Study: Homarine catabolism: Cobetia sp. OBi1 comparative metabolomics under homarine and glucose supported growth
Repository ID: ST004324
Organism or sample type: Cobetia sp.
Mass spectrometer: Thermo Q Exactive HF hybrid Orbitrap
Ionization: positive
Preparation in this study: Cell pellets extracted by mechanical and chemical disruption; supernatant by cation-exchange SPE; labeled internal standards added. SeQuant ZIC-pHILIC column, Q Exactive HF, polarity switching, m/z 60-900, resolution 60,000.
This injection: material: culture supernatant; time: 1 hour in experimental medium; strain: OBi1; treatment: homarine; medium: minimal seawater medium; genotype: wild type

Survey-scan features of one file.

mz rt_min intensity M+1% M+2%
243.207 2.64 2.1e4 - -
173.071 2.65 1.1e5 - -
125.097 2.65 2.2e4 - -
210.113 2.67 1.9e4 - -
214.984 2.68 2.9e4 - -
340.349 2.68 2.6e4 - -
177.114 2.68 2.1e4 - -
234.186 2.70 3.1e4 - -
227.420 2.70 2.6e4 - -
332.186 2.70 2.1e4 - -
117.103 2.72 3.5e4 - -
129.103 2.72 3.0e4 - -
95.019 2.72 2.6e4 - -
246.243 2.72 2.5e4 - -
183.150 2.72 1.9e4 - -
294.207 2.73 2.8e4 - -
286.213 2.73 2.5e4 - -
184.097 2.73 2.2e4 - -
511.069 2.73 2.0e4 - -
227.212 2.75 2.5e4 - -
232.155 2.75 2.1e4 - -
127.062 2.76 3.4e4 - -
134.072 2.76 2.2e4 - -
258.170 2.76 2.1e4 - -
105.045 2.78 6.5e4 - -
137.108 2.78 4.1e4 - -
135.056 2.78 3.4e4 - -
310.045 2.78 3.1e4 - -
115.051 2.78 2.9e4 - -
214.144 2.78 2.2e4 - -
663.455 2.78 2.1e4 - -
134.060 2.78 1.9e4 - -
164.137 2.79 3.4e4 - -
159.031 2.79 2.8e4 - -
125.060 2.79 2.7e4 - -
208.170 2.79 2.4e4 - -
371.093 2.79 2.4e4 - -
203.101 2.79 2.1e4 - -
134.097 2.79 2.1e4 - -
436.343 2.81 5.7e4 - -
